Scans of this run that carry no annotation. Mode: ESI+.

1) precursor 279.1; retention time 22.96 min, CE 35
85.0 = 2
98.1 = 1
127.0 = 3
144.9 = 17
146.1 = 1
162.9 = 41
164.0 = 3
180.0 = 82
181.2 = 4
230.6 = 2
234.8 = 14
235.9 = 2
262.0 = 100
263.2 = 8

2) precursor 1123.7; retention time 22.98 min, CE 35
863.6 = 2
864.6 = 2
898.5 = 2
899.6 = 1
948.8 = 2
994.5 = 6
995.6 = 4
996.8 = 2
1037.6 = 4
1038.7 = 4
1065.6 = 100
1066.6 = 59
1067.6 = 19
1095.6 = 3
1096.7 = 2
1105.6 = 27
1106.7 = 20
1107.7 = 5

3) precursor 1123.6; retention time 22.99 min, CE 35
863.5 = 2
864.6 = 1
898.6 = 3
948.7 = 2
994.6 = 8
995.6 = 5
996.7 = 1
1037.5 = 3
1038.5 = 3
1062.9 = 1
1065.6 = 100
1066.6 = 56
1067.7 = 19
1095.7 = 4
1096.7 = 2
1105.7 = 24
1106.7 = 14
1107.7 = 7

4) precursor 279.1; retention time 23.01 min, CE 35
85.1 = 1
97.1 = 1
98.0 = 1
126.9 = 2
144.9 = 14
146.0 = 1
162.3 = 5
162.9 = 39
163.9 = 2
180.1 = 88
181.1 = 5
230.6 = 2
233.1 = 2
234.8 = 16
235.8 = 1
237.0 = 2
262.1 = 100
263.0 = 9

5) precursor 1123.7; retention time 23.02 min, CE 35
785.5 = 1
863.6 = 2
864.6 = 1
948.6 = 2
994.6 = 9
995.6 = 5
996.7 = 1
1037.6 = 5
1038.6 = 3
1061.6 = 1
1065.6 = 100
1066.6 = 61
1067.6 = 20
1095.7 = 2
1096.7 = 2
1105.7 = 23
1106.7 = 15
1107.7 = 5

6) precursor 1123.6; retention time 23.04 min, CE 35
863.3 = 2
864.3 = 1
898.7 = 2
948.7 = 1
994.5 = 6
995.6 = 6
996.6 = 1
1037.7 = 3
1038.7 = 3
1061.8 = 1
1065.7 = 100
1066.7 = 67
1067.6 = 15
1095.7 = 3
1096.7 = 2
1105.6 = 23
1106.7 = 16
1107.8 = 5

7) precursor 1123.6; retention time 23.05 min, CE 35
863.5 = 3
898.7 = 1
994.5 = 7
995.7 = 4
1037.7 = 4
1038.8 = 2
1061.6 = 2
1065.6 = 100
1066.6 = 56
1067.6 = 18
1095.0 = 1
1095.7 = 2
1096.6 = 2
1105.6 = 23
1106.6 = 16
1107.7 = 3

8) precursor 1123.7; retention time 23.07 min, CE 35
863.4 = 3
864.6 = 1
898.6 = 2
994.6 = 8
995.6 = 5
996.6 = 1
1037.7 = 4
1038.7 = 2
1061.7 = 1
1065.6 = 100
1066.6 = 63
1067.7 = 20
1095.6 = 3
1096.6 = 3
1105.6 = 22
1106.7 = 18
1107.7 = 6

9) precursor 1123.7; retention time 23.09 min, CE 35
863.6 = 2
898.5 = 2
899.6 = 1
948.4 = 1
994.6 = 5
995.6 = 5
996.6 = 1
1037.7 = 4
1038.7 = 3
1065.6 = 100
1066.6 = 63
1067.6 = 20
1095.7 = 4
1096.6 = 2
1097.5 = 1
1105.6 = 23
1106.7 = 15
1107.7 = 4

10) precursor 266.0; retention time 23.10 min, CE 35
249.0 = 100

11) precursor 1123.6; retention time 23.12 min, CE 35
863.4 = 2
864.4 = 2
899.5 = 1
948.6 = 1
994.6 = 6
995.6 = 4
996.7 = 2
1037.7 = 5
1038.6 = 2
1061.7 = 1
1065.6 = 100
1066.6 = 61
1067.7 = 18
1095.6 = 5
1096.7 = 2
1105.6 = 24
1106.7 = 14
1107.7 = 4

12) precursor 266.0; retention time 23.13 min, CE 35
215.4 = 1
224.0 = 1
237.9 = 1
249.1 = 100

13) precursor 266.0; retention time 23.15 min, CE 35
249.1 = 100

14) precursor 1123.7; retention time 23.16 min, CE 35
863.5 = 3
864.7 = 3
898.7 = 1
948.6 = 2
994.6 = 7
995.6 = 5
996.7 = 1
1037.7 = 3
1038.7 = 3
1061.9 = 2
1065.6 = 100
1066.6 = 59
1067.6 = 20
1095.6 = 4
1096.7 = 2
1105.7 = 24
1106.6 = 11
1107.6 = 6

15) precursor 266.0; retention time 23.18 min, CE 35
249.0 = 100

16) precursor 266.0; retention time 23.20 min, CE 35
215.3 = 1
249.0 = 100

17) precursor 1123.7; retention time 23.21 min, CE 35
863.6 = 2
864.5 = 2
881.4 = 1
898.6 = 3
994.6 = 7
995.6 = 5
996.5 = 1
1037.6 = 4
1038.6 = 3
1061.6 = 2
1065.6 = 100
1066.6 = 61
1067.7 = 20
1095.6 = 3
1096.6 = 3
1105.6 = 26
1106.7 = 13
1107.7 = 5

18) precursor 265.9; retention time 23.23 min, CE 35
249.1 = 100

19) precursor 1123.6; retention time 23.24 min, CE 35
863.5 = 2
864.6 = 1
898.4 = 2
994.6 = 6
995.6 = 4
996.6 = 1
1037.6 = 3
1038.6 = 2
1061.7 = 2
1065.7 = 100
1066.6 = 58
1067.6 = 19
1095.6 = 3
1096.7 = 2
1105.7 = 20
1106.7 = 15
1107.8 = 3

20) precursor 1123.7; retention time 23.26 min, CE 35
863.5 = 2
864.5 = 2
898.5 = 2
948.6 = 2
994.5 = 7
995.6 = 5
996.5 = 1
1037.6 = 4
1038.6 = 3
1061.7 = 2
1065.6 = 100
1066.6 = 64
1067.6 = 22
1095.7 = 4
1096.7 = 3
1105.6 = 23
1106.7 = 14
1107.7 = 6

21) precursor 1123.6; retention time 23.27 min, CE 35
863.5 = 2
864.5 = 1
948.6 = 1
994.5 = 8
995.6 = 4
996.6 = 2
1037.6 = 3
1038.9 = 2
1039.8 = 1
1061.6 = 1
1065.6 = 100
1066.6 = 66
1067.6 = 21
1095.5 = 3
1096.6 = 3
1105.6 = 22
1106.7 = 14
1107.8 = 6

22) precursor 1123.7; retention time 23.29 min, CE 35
863.5 = 2
864.6 = 1
898.5 = 1
948.7 = 2
994.6 = 7
995.6 = 4
996.7 = 1
1037.6 = 3
1038.5 = 2
1061.6 = 1
1065.6 = 100
1066.6 = 60
1067.6 = 19
1095.6 = 2
1096.6 = 2
1105.6 = 25
1106.6 = 14
1107.7 = 5

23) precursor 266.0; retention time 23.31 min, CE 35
249.1 = 100

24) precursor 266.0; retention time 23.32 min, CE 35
249.1 = 100

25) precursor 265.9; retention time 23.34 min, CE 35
249.1 = 100

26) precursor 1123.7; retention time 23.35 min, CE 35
863.3 = 3
864.5 = 2
898.5 = 2
899.6 = 1
948.7 = 1
994.7 = 9
995.6 = 4
1037.6 = 4
1038.7 = 2
1065.6 = 100
1066.6 = 63
1067.7 = 19
1095.7 = 4
1096.7 = 3
1097.7 = 1
1105.7 = 25
1106.7 = 15
1107.7 = 5

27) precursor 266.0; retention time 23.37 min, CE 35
249.0 = 100

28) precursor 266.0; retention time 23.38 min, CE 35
244.8 = 2
249.2 = 100

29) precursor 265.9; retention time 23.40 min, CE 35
249.1 = 100

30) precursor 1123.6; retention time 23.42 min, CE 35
863.6 = 2
864.6 = 1
898.5 = 1
967.2 = 2
994.6 = 5
995.6 = 5
996.6 = 1
1037.5 = 3
1038.5 = 3
1039.7 = 1
1065.6 = 100
1066.6 = 61
1067.6 = 19
1095.7 = 4
1096.8 = 2
1105.7 = 24
1106.7 = 14
1107.7 = 5

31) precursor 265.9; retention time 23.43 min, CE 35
249.1 = 100

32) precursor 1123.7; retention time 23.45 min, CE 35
863.5 = 3
864.6 = 1
898.5 = 1
948.6 = 1
994.6 = 9
995.6 = 5
996.6 = 1
1037.8 = 3
1038.7 = 2
1061.6 = 2
1065.7 = 100
1066.6 = 64
1067.6 = 19
1095.6 = 4
1096.6 = 2
1105.6 = 24
1106.7 = 16
1107.7 = 6

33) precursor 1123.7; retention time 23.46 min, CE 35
863.6 = 2
881.8 = 1
948.6 = 2
994.6 = 6
995.6 = 5
996.8 = 2
1037.6 = 3
1038.6 = 3
1039.7 = 2
1061.7 = 2
1065.7 = 100
1066.6 = 58
1067.6 = 18
1095.7 = 5
1096.7 = 3
1105.6 = 26
1106.7 = 19
1107.8 = 6

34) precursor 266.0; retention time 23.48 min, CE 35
249.1 = 100

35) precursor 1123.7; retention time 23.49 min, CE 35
863.5 = 2
864.6 = 1
898.6 = 2
949.7 = 1
966.8 = 1
994.6 = 8
995.7 = 4
1037.6 = 2
1038.7 = 3
1061.6 = 1
1065.6 = 100
1066.7 = 67
1067.6 = 20
1095.7 = 3
1096.6 = 2
1105.6 = 23
1106.7 = 16
1107.8 = 6

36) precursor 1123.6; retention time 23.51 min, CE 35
863.6 = 2
864.5 = 2
898.5 = 2
899.7 = 1
948.6 = 1
994.6 = 8
995.6 = 4
1037.6 = 4
1038.6 = 2
1061.6 = 1
1065.7 = 100
1066.6 = 62
1067.7 = 17
1095.6 = 4
1096.7 = 2
1105.6 = 23
1106.7 = 14
1107.8 = 4

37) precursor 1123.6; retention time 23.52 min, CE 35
863.4 = 2
864.6 = 2
898.6 = 1
948.6 = 1
994.5 = 7
995.6 = 4
996.5 = 2
1037.7 = 4
1038.7 = 2
1061.7 = 2
1065.6 = 100
1066.6 = 64
1067.7 = 18
1095.6 = 4
1096.7 = 2
1105.6 = 22
1106.6 = 15
1107.7 = 4

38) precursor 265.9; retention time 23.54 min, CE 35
249.1 = 100

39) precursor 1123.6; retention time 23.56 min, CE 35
863.4 = 3
864.6 = 1
898.6 = 2
948.6 = 1
994.6 = 6
995.6 = 5
996.8 = 1
1037.7 = 3
1038.6 = 3
1061.7 = 1
1065.6 = 100
1066.7 = 64
1067.8 = 17
1095.5 = 6
1096.7 = 3
1105.7 = 25
1106.7 = 17
1107.7 = 5

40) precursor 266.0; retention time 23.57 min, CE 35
249.1 = 100

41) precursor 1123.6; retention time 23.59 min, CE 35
863.4 = 2
898.6 = 2
899.5 = 2
911.8 = 1
994.6 = 9
995.7 = 4
996.7 = 1
1037.6 = 4
1038.7 = 3
1065.6 = 100
1066.6 = 67
1067.7 = 23
1095.7 = 4
1096.7 = 2
1097.6 = 1
1105.6 = 26
1106.7 = 17
1107.7 = 5

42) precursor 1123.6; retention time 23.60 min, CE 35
863.4 = 1
864.5 = 2
898.6 = 1
994.6 = 8
995.6 = 3
996.7 = 1
1037.7 = 3
1038.6 = 2
1061.7 = 1
1062.7 = 1
1065.6 = 100
1066.6 = 57
1067.7 = 18
1095.7 = 3
1096.7 = 2
1105.7 = 21
1106.7 = 15
1107.8 = 6

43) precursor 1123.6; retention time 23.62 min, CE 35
863.6 = 2
864.4 = 1
898.6 = 2
994.6 = 7
995.5 = 5
996.7 = 1
1037.6 = 4
1038.6 = 3
1061.7 = 1
1065.7 = 100
1066.6 = 56
1067.6 = 17
1095.8 = 3
1096.7 = 3
1105.6 = 22
1106.7 = 14
1107.7 = 4

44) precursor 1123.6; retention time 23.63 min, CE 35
863.5 = 2
864.5 = 2
898.6 = 1
994.6 = 8
995.6 = 4
996.7 = 1
1037.8 = 4
1038.7 = 2
1061.7 = 2
1065.6 = 100
1066.7 = 66
1067.6 = 18
1095.6 = 4
1096.7 = 2
1105.6 = 23
1106.6 = 17
1107.7 = 5

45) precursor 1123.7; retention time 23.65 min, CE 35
863.5 = 2
864.4 = 1
898.5 = 2
948.8 = 1
994.5 = 7
995.6 = 4
996.6 = 1
1037.7 = 4
1038.8 = 3
1061.6 = 1
1065.6 = 100
1066.6 = 60
1067.6 = 20
1095.6 = 4
1096.7 = 2
1105.6 = 22
1106.6 = 13
1107.6 = 6

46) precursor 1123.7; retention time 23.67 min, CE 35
863.4 = 2
898.6 = 2
899.6 = 1
948.6 = 2
994.6 = 8
995.6 = 6
996.6 = 1
1037.6 = 4
1038.7 = 3
1039.7 = 1
1065.6 = 100
1066.7 = 58
1067.6 = 17
1095.6 = 4
1096.7 = 2
1105.6 = 23
1106.7 = 16
1107.8 = 5

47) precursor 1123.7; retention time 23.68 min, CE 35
863.5 = 2
864.5 = 2
898.5 = 1
948.7 = 1
994.6 = 7
995.5 = 5
996.7 = 1
1037.7 = 3
1038.6 = 3
1061.7 = 2
1065.6 = 100
1066.6 = 59
1067.6 = 20
1095.6 = 3
1096.7 = 2
1105.7 = 24
1106.7 = 15
1107.7 = 6

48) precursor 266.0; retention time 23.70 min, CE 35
247.1 = 1
249.0 = 100

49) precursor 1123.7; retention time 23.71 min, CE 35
863.4 = 2
864.5 = 1
898.6 = 2
948.6 = 1
994.6 = 7
995.6 = 3
996.5 = 1
1037.6 = 3
1038.6 = 2
1061.8 = 1
1065.6 = 100
1066.6 = 56
1067.6 = 17
1095.6 = 3
1096.6 = 2
1105.6 = 23
1106.6 = 14
1107.6 = 5

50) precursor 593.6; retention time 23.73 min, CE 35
181.1 = 9
217.2 = 13
245.1 = 24
342.1 = 7
346.8 = 7
356.0 = 10
364.7 = 10
484.4 = 16
552.7 = 7
566.5 = 100
568.0 = 15
569.1 = 6
571.3 = 13
573.8 = 5
575.0 = 7
580.2 = 7
581.9 = 6
584.3 = 13

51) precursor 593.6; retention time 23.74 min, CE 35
181.0 = 5
217.2 = 21
245.0 = 27
333.1 = 5
342.1 = 7
347.4 = 6
356.0 = 6
364.7 = 7
466.3 = 5
484.3 = 23
485.3 = 6
566.5 = 100
567.3 = 17
568.2 = 11
571.0 = 7
576.5 = 7
581.9 = 6
584.3 = 30

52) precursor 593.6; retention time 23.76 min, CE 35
181.0 = 5
217.1 = 10
245.1 = 21
333.1 = 4
342.0 = 8
346.9 = 7
356.3 = 5
484.3 = 17
562.9 = 4
566.4 = 100
568.2 = 13
571.1 = 11
572.9 = 5
574.1 = 5
577.3 = 7
580.3 = 7
581.7 = 12
584.4 = 12

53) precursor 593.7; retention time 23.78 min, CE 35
217.1 = 16
226.1 = 5
245.0 = 22
303.3 = 4
333.1 = 8
342.2 = 11
347.4 = 6
356.0 = 9
364.7 = 11
484.4 = 25
565.0 = 5
565.6 = 5
566.4 = 100
567.3 = 9
571.3 = 11
580.4 = 15
583.8 = 12
584.7 = 35

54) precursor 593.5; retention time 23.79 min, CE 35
217.1 = 14
245.0 = 20
342.3 = 10
355.9 = 13
364.6 = 9
439.3 = 7
484.2 = 20
485.3 = 5
486.3 = 5
549.5 = 6
552.9 = 9
566.6 = 100
568.5 = 15
571.3 = 7
577.3 = 7
580.4 = 21
581.6 = 11
584.2 = 19

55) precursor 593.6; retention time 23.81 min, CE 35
217.1 = 9
245.1 = 32
342.2 = 10
355.8 = 8
364.9 = 11
484.3 = 23
521.4 = 12
550.0 = 9
562.9 = 11
566.4 = 100
567.2 = 11
568.4 = 10
570.1 = 14
578.6 = 10
580.2 = 14
581.5 = 10
584.0 = 10
584.7 = 9

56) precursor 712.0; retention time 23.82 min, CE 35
484.5 = 8
638.0 = 16
639.3 = 6
651.4 = 51
659.7 = 12
661.9 = 4
663.3 = 100
665.3 = 5
681.4 = 5
684.8 = 15
685.4 = 43
686.2 = 8
688.8 = 13
692.3 = 5
695.9 = 10
696.6 = 5
699.9 = 16
701.1 = 8

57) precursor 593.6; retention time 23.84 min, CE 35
217.0 = 14
245.1 = 16
333.5 = 4
342.3 = 5
350.7 = 6
356.3 = 4
364.7 = 5
484.2 = 16
521.2 = 6
566.5 = 100
568.5 = 8
569.2 = 5
569.9 = 6
571.5 = 8
574.9 = 5
577.4 = 7
580.5 = 7
584.2 = 9

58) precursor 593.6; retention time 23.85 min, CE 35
217.1 = 22
245.2 = 38
333.2 = 6
342.3 = 13
355.8 = 6
364.7 = 11
484.3 = 16
521.1 = 5
564.7 = 9
566.3 = 100
567.0 = 26
568.2 = 15
569.8 = 6
571.2 = 7
571.8 = 13
579.8 = 11
581.2 = 8
584.5 = 41

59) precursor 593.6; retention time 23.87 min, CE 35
181.0 = 5
217.2 = 14
245.1 = 17
347.0 = 5
355.9 = 5
364.8 = 9
484.3 = 11
485.4 = 4
565.0 = 5
566.5 = 100
567.4 = 3
568.7 = 6
571.6 = 6
573.5 = 6
581.8 = 12
583.6 = 9
584.5 = 14
585.1 = 4

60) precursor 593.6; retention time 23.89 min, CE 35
217.1 = 15
245.0 = 15
346.8 = 7
355.7 = 7
484.4 = 23
549.9 = 7
553.0 = 9
562.4 = 10
566.4 = 100
568.2 = 10
569.1 = 8
570.4 = 7
571.3 = 7
577.5 = 7
580.2 = 10
581.7 = 8
582.9 = 8
584.4 = 28

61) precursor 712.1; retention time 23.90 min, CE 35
484.4 = 11
549.0 = 7
601.5 = 7
637.8 = 16
638.5 = 10
639.5 = 9
651.2 = 38
651.8 = 18
659.5 = 21
663.1 = 100
663.8 = 28
664.8 = 10
681.8 = 6
685.4 = 83
688.4 = 6
696.2 = 13
698.8 = 7
699.8 = 15

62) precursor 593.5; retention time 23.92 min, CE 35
217.0 = 8
245.1 = 16
338.2 = 4
342.2 = 6
346.8 = 7
364.8 = 8
456.1 = 5
466.5 = 5
484.3 = 14
485.4 = 5
558.5 = 7
566.5 = 100
567.4 = 10
568.5 = 12
571.4 = 9
580.9 = 6
583.3 = 12
584.6 = 11

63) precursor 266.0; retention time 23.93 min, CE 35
249.1 = 100

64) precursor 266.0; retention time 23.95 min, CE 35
249.0 = 100

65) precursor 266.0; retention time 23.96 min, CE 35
247.1 = 1
249.0 = 100

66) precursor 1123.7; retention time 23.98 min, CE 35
863.5 = 2
864.5 = 2
898.6 = 2
948.7 = 1
949.7 = 1
994.6 = 7
995.6 = 3
1037.7 = 3
1038.6 = 2
1061.6 = 1
1065.6 = 100
1066.6 = 59
1067.6 = 20
1095.6 = 4
1096.7 = 3
1105.6 = 23
1106.7 = 15
1107.7 = 7

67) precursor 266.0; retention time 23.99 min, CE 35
249.1 = 100

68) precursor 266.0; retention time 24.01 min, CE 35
249.1 = 100
257.1 = 1

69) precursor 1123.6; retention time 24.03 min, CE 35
863.4 = 3
864.4 = 3
898.7 = 2
948.6 = 2
994.5 = 6
995.6 = 5
996.7 = 2
1037.7 = 5
1038.7 = 3
1061.7 = 1
1065.6 = 100
1066.6 = 68
1067.6 = 22
1095.6 = 6
1096.6 = 2
1105.6 = 26
1106.6 = 16
1107.7 = 5

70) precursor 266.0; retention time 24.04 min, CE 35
249.0 = 100

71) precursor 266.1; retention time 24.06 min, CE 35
223.9 = 1
249.0 = 100

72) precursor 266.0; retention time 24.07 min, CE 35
226.0 = 1
249.0 = 100

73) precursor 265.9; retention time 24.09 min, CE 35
249.1 = 100

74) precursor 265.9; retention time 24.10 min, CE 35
249.0 = 100

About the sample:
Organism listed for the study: Lotus japonicus
MS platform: LTQ-FT (Thermo Fisher Scientific)
Run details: tissue: leaf; organism: Lotus japonicus; ecotype: MG-20
Data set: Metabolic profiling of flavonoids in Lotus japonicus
